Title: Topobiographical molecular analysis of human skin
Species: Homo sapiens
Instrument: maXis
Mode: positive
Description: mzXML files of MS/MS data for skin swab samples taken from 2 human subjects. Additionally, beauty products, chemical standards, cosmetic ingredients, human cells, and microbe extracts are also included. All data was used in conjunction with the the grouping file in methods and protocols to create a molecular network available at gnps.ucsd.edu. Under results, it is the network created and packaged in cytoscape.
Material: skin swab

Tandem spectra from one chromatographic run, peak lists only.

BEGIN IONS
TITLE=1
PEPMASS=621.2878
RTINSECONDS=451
105.031 88
123.042 69
177.085 69
187.004 34
231.184 36
233.078 100
244.092 36
259.217 38
265.185 38
273.160 34
275.079 34
279.197 38
282.138 40
379.117 34
457.341 36
483.286 36
500.250 43
500.749 36
501.252 43
617.777 43
618.291 53
618.461 52
END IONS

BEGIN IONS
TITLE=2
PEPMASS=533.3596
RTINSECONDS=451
121.100 9
123.080 9
133.084 14
141.112 50
142.110 9
201.164 9
215.143 9
309.277 100
310.280 36
311.287 15
348.777 9
416.821 10
435.372 14
452.394 21
493.155 9
524.869 67
525.370 33
525.869 10
527.348 30
527.844 21
531.319 12
531.360 19
END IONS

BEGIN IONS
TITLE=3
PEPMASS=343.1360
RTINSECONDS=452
105.032 47
106.037 7
163.073 100
164.076 12
277.283 4
297.942 4
327.067 4
END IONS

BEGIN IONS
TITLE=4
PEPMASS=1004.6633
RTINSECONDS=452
95.083 8
137.128 8
143.105 7
159.097 9
162.998 8
213.060 7
220.929 9
221.079 8
225.082 7
309.161 7
309.185 10
309.276 100
310.279 28
323.299 7
432.934 8
455.209 8
487.943 9
490.987 8
612.892 8
945.554 8
956.904 8
1001.748 9
END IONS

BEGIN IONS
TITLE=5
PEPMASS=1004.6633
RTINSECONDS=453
95.083 11
117.087 10
133.083 10
141.114 9
155.061 10
203.174 9
205.120 9
210.139 9
247.205 11
296.252 10
309.277 100
310.278 36
332.972 11
397.173 9
412.182 9
442.355 10
486.276 9
665.114 10
840.561 19
870.896 10
873.562 9
988.683 13
END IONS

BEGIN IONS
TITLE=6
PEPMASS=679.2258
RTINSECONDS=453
337.103 49
338.104 8
365.133 100
366.137 25
END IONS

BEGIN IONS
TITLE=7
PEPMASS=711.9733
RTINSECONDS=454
113.058 11
133.085 25
159.105 9
171.099 11
191.182 11
195.150 10
221.139 13
227.208 10
232.131 9
252.124 10
283.260 31
284.259 12
365.133 96
366.137 100
367.135 15
377.194 19
397.304 9
401.296 9
574.248 9
709.515 14
709.617 10
710.420 12
END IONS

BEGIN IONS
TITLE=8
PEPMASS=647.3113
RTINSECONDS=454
119.081 7
121.061 7
135.043 7
142.933 12
171.105 7
221.150 10
240.086 7
240.182 7
265.103 18
283.112 7
284.122 7
287.127 7
305.143 7
309.128 15
315.117 8
337.102 100
338.103 21
353.217 7
411.259 7
516.306 7
527.391 23
645.326 8
END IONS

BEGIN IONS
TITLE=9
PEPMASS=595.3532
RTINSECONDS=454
101.054 88
117.087 85
164.084 85
175.146 100
203.058 77
206.106 77
225.109 88
231.190 73
294.878 85
296.879 81
323.334 81
329.253 88
353.187 85
374.251 81
429.248 81
429.297 77
469.241 81
497.382 85
515.276 77
537.351 88
549.298 92
576.771 96
END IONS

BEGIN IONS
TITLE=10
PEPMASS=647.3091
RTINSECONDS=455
123.042 7
126.066 7
149.053 11
220.134 8
239.089 20
243.149 8
261.104 8
309.131 10
337.102 100
338.105 15
365.134 12
366.139 8
439.341 8
460.283 8
479.330 7
491.339 7
527.391 47
528.391 20
567.384 14
568.480 7
637.899 9
645.430 7
END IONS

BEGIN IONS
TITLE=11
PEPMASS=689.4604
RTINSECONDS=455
95.085 24
112.115 23
133.085 48
155.098 26
161.112 25
166.086 23
177.109 24
178.090 21
199.123 27
255.177 22
265.162 23
283.124 21
287.681 21
337.101 29
365.130 30
365.196 21
504.729 21
589.423 59
680.982 23
686.534 100
686.729 21
687.438 31
END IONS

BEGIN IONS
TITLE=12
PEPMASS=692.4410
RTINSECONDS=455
115.075 8
133.083 19
199.094 9
239.132 9
239.160 9
283.176 10
303.115 8
310.196 8
333.327 8
337.104 10
353.077 18
365.129 11
366.129 14
381.112 10
393.220 9
427.113 10
448.274 8
515.344 9
689.489 80
689.613 10
689.990 100
690.490 58
END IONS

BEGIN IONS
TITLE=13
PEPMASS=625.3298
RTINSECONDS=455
117.087 7
133.087 12
139.074 8
155.108 7
167.072 7
168.073 7
171.089 7
185.133 9
199.141 8
222.922 7
283.260 21
284.262 11
287.176 9
309.224 7
387.290 10
395.362 11
421.731 8
545.395 100
546.406 29
609.456 9
610.445 13
622.418 9
END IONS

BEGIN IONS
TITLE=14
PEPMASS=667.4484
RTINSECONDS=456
102.066 16
124.078 16
133.084 63
155.100 17
177.110 23
325.194 48
365.134 33
366.136 20
377.234 21
474.064 18
568.447 28
584.469 41
585.477 23
589.426 100
590.425 58
651.480 17
658.970 29
659.468 24
661.943 24
664.412 21
664.473 20
665.422 34
END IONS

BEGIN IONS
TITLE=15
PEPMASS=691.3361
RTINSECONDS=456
113.130 18
119.083 19
127.151 17
195.057 24
209.117 17
239.084 17
243.121 19
249.068 19
282.098 17
283.106 18
379.291 18
381.100 25
463.248 17
484.760 17
523.362 22
538.817 17
571.412 100
572.412 22
587.403 21
591.417 24
611.478 19
689.494 60
END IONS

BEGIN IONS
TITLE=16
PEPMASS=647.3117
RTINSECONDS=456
177.107 12
210.121 11
221.137 13
254.139 12
265.160 15
322.755 12
337.102 100
338.103 11
353.214 12
365.134 11
439.361 15
527.387 25
527.821 12
543.391 19
567.365 13
567.447 19
636.945 24
637.462 12
637.953 15
639.426 13
640.928 13
645.461 27
END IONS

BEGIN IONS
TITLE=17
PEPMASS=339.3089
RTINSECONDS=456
105.031 5
125.093 4
163.074 8
181.156 4
213.182 6
303.302 8
321.311 5
337.103 100
END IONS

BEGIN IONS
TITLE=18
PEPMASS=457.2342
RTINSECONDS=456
131.058 42
135.103 37
138.100 42
140.991 40
143.081 44
164.981 42
167.000 44
192.184 44
248.247 47
293.242 42
300.156 44
327.275 40
340.696 44
345.129 44
369.822 39
428.357 39
437.334 47
437.434 42
441.355 56
443.346 40
454.310 40
455.348 100
END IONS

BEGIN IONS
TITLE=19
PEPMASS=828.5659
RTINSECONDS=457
109.100 5
111.080 5
177.107 4
309.277 100
310.279 26
353.303 6
397.327 5
441.359 5
811.575 16
812.577 8
825.959 8
END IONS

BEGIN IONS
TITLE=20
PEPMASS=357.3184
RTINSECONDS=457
95.083 6
97.064 5
105.032 32
111.077 5
125.096 7
135.113 7
139.109 5
149.129 7
153.124 7
163.074 100
167.139 5
181.153 6
195.175 10
209.188 7
241.209 5
247.243 6
251.238 8
279.260 5
303.303 21
321.312 20
322.310 8
331.211 6
END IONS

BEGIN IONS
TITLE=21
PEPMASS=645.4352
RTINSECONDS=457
108.085 48
115.076 45
117.095 45
133.083 100
135.080 43
139.114 50
154.023 43
177.111 64
178.113 53
315.125 78
345.195 67
365.130 48
419.312 57
567.445 74
625.433 67
636.947 69
637.461 47
639.920 67
642.508 93
643.444 83
643.511 79
643.924 62
END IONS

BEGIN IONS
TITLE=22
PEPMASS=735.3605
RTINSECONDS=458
239.083 12
266.170 9
285.279 10
314.205 9
359.209 8
366.138 11
379.316 56
432.295 8
437.325 10
571.412 12
572.433 14
615.443 100
616.447 28
617.452 13
633.451 12
634.461 41
635.453 27
650.418 8
655.482 10
731.379 9
733.410 11
733.477 15
END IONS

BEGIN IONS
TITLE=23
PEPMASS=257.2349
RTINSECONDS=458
97.099 30
101.057 18
103.074 100
111.077 30
115.077 19
117.091 40
121.101 21
123.116 22
125.094 23
131.104 18
139.109 18
145.118 22
149.131 22
153.124 21
159.136 33
163.073 33
167.140 23
173.152 14
177.146 16
187.164 18
233.208 19
237.219 20
END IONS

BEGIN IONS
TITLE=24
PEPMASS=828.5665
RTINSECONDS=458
125.098 9
173.149 11
231.193 20
238.128 9
238.957 10
290.240 11
301.207 17
309.277 100
310.280 26
333.255 15
399.359 13
415.316 11
503.181 10
555.255 10
583.922 10
704.504 10
775.502 11
811.577 18
824.475 13
825.449 19
826.450 14
826.620 10
END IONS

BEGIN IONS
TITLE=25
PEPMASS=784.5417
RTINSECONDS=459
109.067 7
118.074 8
133.084 8
140.072 8
155.095 8
197.135 9
221.143 8
265.167 10
279.177 8
309.275 100
310.280 29
336.307 8
368.222 8
413.362 9
457.319 8
526.311 11
767.546 20
768.550 12
780.418 10
781.469 60
782.476 35
782.550 9
END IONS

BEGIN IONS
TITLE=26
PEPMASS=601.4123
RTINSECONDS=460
89.057 20
100.049 20
124.081 41
133.083 80
134.090 20
177.111 28
181.122 20
191.105 19
261.103 19
321.107 22
365.133 98
377.216 20
397.240 22
481.299 21
512.302 22
592.924 50
593.422 100
593.921 31
595.385 31
595.907 62
599.399 29
599.474 32
END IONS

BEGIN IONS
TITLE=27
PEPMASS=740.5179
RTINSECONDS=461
95.113 9
97.091 6
98.095 5
107.112 6
123.158 7
135.160 7
177.165 8
179.159 5
221.201 9
227.271 5
265.259 6
309.375 100
310.379 26
310.694 6
311.387 8
337.213 13
394.324 7
441.493 6
635.662 8
723.750 22
724.753 8
737.701 6
END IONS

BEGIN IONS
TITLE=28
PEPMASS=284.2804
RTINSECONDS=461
111.148 79
116.986 92
131.144 79
210.987 92
229.221 83
251.277 83
261.747 100
263.246 79
267.323 92
END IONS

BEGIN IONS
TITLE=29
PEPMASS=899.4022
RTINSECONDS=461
105.065 22
111.078 6
123.080 5
177.145 100
178.149 11
183.157 5
255.237 4
377.313 48
378.315 15
577.483 37
578.484 14
705.570 5
777.650 7
778.654 4
END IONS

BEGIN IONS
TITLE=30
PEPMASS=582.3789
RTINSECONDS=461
97.131 10
102.101 14
131.133 12
133.126 15
199.185 11
270.300 11
299.366 11
309.234 11
365.242 15
475.440 12
478.328 12
563.780 11
571.597 33
572.100 19
572.206 11
573.573 34
574.072 13
574.585 18
579.606 100
580.057 11
580.112 88
580.611 71
END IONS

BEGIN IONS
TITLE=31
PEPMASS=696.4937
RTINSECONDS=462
109.135 5
119.121 5
121.138 19
145.144 6
156.147 6
161.040 5
177.141 8
183.160 5
221.207 5
261.191 5
277.305 5
281.146 5
309.373 100
310.377 24
325.338 6
367.373 6
381.230 5
425.860 5
672.024 6
679.713 31
680.716 12
681.713 8
END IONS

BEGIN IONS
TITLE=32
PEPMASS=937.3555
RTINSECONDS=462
175.186 100
176.164 83
197.186 87
221.223 87
269.806 100
289.269 91
296.295 91
333.371 96
365.242 91
460.928 83
504.544 70
549.556 87
568.592 87
597.524 91
797.683 87
879.861 91
935.006 83
END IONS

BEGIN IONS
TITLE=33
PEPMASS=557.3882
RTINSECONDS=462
121.143 22
133.129 37
144.116 20
177.171 24
210.179 19
252.283 19
275.236 30
285.096 29
309.329 25
371.212 24
373.210 26
541.097 19
544.407 19
548.708 24
549.070 100
549.574 82
550.076 28
550.577 49
551.552 49
552.051 51
552.548 19
553.123 22
END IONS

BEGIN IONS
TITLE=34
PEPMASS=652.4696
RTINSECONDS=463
133.082 4
309.276 66
310.279 15
337.103 100
338.105 34
339.109 6
635.471 22
636.470 6
637.479 4
END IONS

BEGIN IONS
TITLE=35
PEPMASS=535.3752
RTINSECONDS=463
117.087 10
123.075 7
125.126 9
133.083 12
146.089 8
177.112 8
243.155 8
314.942 7
331.251 8
341.791 7
363.790 8
493.319 18
501.336 8
513.009 7
525.891 7
526.881 100
527.387 38
527.885 9
529.355 24
529.869 10
530.371 8
532.357 9
END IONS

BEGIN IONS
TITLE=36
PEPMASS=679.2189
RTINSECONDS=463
337.103 67
338.108 12
365.133 100
366.135 29
END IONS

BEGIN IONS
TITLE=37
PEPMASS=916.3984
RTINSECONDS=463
105.032 36
167.937 25
177.087 68
178.092 27
201.108 22
238.950 24
247.927 53
321.928 100
339.936 45
341.931 31
377.196 47
431.947 24
453.951 24
454.931 28
545.236 23
565.963 83
577.301 28
599.270 27
677.976 78
678.968 28
789.987 78
799.387 23
END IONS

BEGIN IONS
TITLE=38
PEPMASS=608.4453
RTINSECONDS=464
95.085 9
133.081 8
135.114 5
145.098 4
191.146 5
265.166 5
267.152 10
309.276 100
310.279 25
328.211 5
352.290 5
353.305 7
413.370 6
427.347 5
429.373 5
480.187 5
591.442 25
591.682 5
592.442 10
593.453 5
594.442 5
606.284 5
END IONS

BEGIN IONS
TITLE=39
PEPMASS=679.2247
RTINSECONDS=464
337.102 54
338.106 8
365.133 100
366.135 18
367.136 4
END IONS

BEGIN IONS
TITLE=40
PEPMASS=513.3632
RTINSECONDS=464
177.089 19
177.110 16
199.119 11
213.107 18
243.121 14
313.289 14
377.186 18
384.231 10
386.307 10
395.226 17
481.349 10
499.240 13
499.373 12
504.872 100
505.376 73
505.869 21
506.377 12
507.346 59
507.850 18
510.392 12
511.330 10
511.396 11
END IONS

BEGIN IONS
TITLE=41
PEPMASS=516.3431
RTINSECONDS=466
125.095 8
135.114 7
141.093 8
171.100 15
177.088 8
227.124 31
245.136 100
246.138 8
313.273 47
314.277 11
427.269 9
483.365 68
484.365 11
495.366 10
499.240 11
501.386 8
504.878 12
505.375 17
505.869 16
507.354 16
513.382 16
514.392 10
END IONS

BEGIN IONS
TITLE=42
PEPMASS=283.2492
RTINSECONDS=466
97.099 26
109.098 20
111.079 21
111.114 25
121.099 29
123.116 23
125.094 20
125.131 37
129.089 22
135.115 60
137.134 20
139.111 53
149.130 43
151.147 19
153.125 42
163.147 49
177.161 44
191.182 23
195.172 43
247.240 100
248.244 34
265.249 71
END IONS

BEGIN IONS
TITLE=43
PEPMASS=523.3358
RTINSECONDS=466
107.083 17
123.047 21
130.160 16
135.082 21
140.119 19
187.146 18
189.120 20
193.119 23
211.088 26
227.133 16
242.947 16
251.121 17
291.084 19
297.095 17
309.274 100
315.285 23
321.203 18
400.178 20
493.329 17
503.390 23
521.210 93
521.355 21
END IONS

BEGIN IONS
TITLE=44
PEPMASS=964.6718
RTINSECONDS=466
107.087 56
154.964 56
159.135 56
167.061 65
177.107 59
193.020 56
205.105 76
225.109 59
229.118 62
295.223 65
313.205 59
365.143 59
385.195 59
407.260 74
422.184 65
536.351 62
542.381 62
601.482 65
849.467 59
918.411 65
923.993 62
949.697 100
END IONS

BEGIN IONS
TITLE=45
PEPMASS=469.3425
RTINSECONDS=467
133.085 11
155.177 8
177.089 8
177.108 14
210.112 13
296.184 8
340.219 11
348.717 11
351.200 10
351.691 8
393.228 8
427.196 10
453.340 9
455.381 9
460.845 100
461.349 35
461.846 26
462.358 12
463.324 74
463.823 28
466.360 9
467.380 9
END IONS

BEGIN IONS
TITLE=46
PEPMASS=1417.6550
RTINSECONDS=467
105.027 59
117.063 65
177.096 59
194.109 57
255.168 73
301.069 57
310.112 57
327.225 59
337.087 54
377.190 100
448.746 73
495.318 57
624.423 57
642.305 57
705.407 78
910.350 57
1095.582 73
1277.252 65
1403.134 76
1412.739 65
1413.717 57
1413.826 65
END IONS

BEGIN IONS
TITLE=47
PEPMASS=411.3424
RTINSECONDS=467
105.070 57
106.034 52
107.048 100
129.066 60
142.075 50
145.097 64
147.114 64
149.127 55
151.105 52
157.103 76
175.143 50
177.087 95
177.808 50
201.110 62
201.164 52
236.132 71
247.236 60
251.048 60
252.058 64
257.048 52
348.116 64
393.349 71
END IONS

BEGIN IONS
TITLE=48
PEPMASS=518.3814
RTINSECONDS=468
95.084 16
122.098 9
125.093 18
151.044 8
177.089 20
178.100 9
227.124 57
228.131 16
229.135 11
241.101 9
243.123 13
245.136 80
245.176 9
246.141 12
313.270 100
314.270 16
331.279 12
359.284 11
481.354 14
483.362 58
484.369 19
516.371 12
END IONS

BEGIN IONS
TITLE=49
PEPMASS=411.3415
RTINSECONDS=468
95.085 34
105.068 32
107.085 38
109.100 29
137.095 27
137.130 26
139.144 26
141.068 26
163.150 36
172.118 26
174.100 34
177.090 100
191.140 27
191.173 27
199.141 27
201.112 29
210.164 38
248.087 27
251.043 29
296.242 29
409.305 44
409.349 29
END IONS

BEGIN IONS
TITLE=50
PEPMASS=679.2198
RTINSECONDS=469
337.103 50
338.105 8
339.107 5
365.134 100
366.137 29
676.457 5
END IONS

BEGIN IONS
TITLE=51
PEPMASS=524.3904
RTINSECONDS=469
209.110 32
211.084 30
213.187 32
227.232 32
267.266 40
283.168 44
285.178 37
296.293 41
315.287 37
371.261 40
403.326 41
436.785 46
479.397 63
480.390 35
483.342 41
507.428 68
508.000 37
521.214 100
521.336 92
522.218 41
522.303 41
522.352 87
END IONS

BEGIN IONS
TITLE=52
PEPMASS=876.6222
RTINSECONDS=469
95.087 25
111.075 25
141.112 26
141.161 27
201.130 24
221.137 44
232.068 25
242.158 24
247.170 28
291.057 24
294.247 25
349.884 31
369.252 28
407.361 26
433.215 26
486.310 30
642.930 25
696.604 38
832.854 30
859.629 100
860.650 44
874.731 25
END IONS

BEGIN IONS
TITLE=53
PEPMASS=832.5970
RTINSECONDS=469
105.027 34
108.081 33
125.102 34
187.140 38
195.125 39
222.978 38
241.196 41
246.146 33
283.273 41
299.928 36
313.275 36
354.230 33
400.349 39
469.336 33
521.343 59
523.364 33
524.378 33
537.374 38
585.388 36
652.920 33
815.606 73
816.600 100
END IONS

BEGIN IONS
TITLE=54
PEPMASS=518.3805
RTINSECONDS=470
107.046 4
107.083 10
125.095 4
171.097 6
177.089 12
213.121 4
226.077 5
227.125 55
228.132 9
243.120 8
245.137 27
246.138 10
252.873 4
310.270 4
313.270 51
314.268 5
481.349 8
481.430 4
483.366 100
484.368 40
485.367 10
516.395 5
END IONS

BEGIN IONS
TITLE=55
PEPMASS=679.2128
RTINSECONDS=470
337.103 59
338.106 6
365.133 100
366.136 29
367.136 8
END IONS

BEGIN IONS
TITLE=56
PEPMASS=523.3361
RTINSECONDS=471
109.100 19
133.079 20
155.095 19
165.127 18
170.004 19
207.129 19
228.133 23
229.127 18
263.075 23
313.268 20
327.207 19
339.285 21
351.686 19
371.813 18
437.501 19
483.312 18
486.385 19
517.875 19
520.851 19
521.212 100
521.401 24
521.482 19
END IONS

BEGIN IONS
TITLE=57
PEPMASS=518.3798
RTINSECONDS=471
97.100 5
98.982 4
105.034 11
125.094 13
177.089 14
178.092 5
189.108 9
227.125 85
228.130 18
229.123 5
241.200 4
245.135 39
246.141 18
277.190 5
313.272 54
314.272 12
315.265 5
482.368 5
483.367 100
484.369 33
485.366 11
489.341 6
END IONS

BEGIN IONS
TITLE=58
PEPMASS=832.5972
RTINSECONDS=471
170.107 45
211.062 47
269.293 38
316.949 45
320.919 38
327.232 42
330.267 42
337.110 55
369.226 45
437.297 43
451.399 57
483.386 57
491.300 57
521.340 42
523.359 85
633.338 42
652.565 47
779.455 40
780.632 42
797.541 45
815.612 100
816.606 45
END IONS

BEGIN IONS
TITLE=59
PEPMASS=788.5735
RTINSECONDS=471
111.045 28
113.134 32
118.089 30
215.140 29
222.151 29
265.166 42
283.261 29
313.312 29
337.106 42
339.098 33
365.137 41
406.246 38
477.364 32
557.281 29
565.402 29
577.468 34
671.428 42
770.285 30
771.584 100
772.585 61
773.586 42
786.515 30
END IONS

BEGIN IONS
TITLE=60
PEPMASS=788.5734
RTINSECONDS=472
91.053 17
105.031 17
117.091 21
133.084 56
168.104 17
177.112 25
188.110 17
204.155 17
221.136 22
255.205 17
267.050 17
357.340 17
365.137 29
366.137 20
385.231 19
449.306 21
771.574 100
772.580 66
773.582 30
774.518 17
784.553 18
785.564 17
END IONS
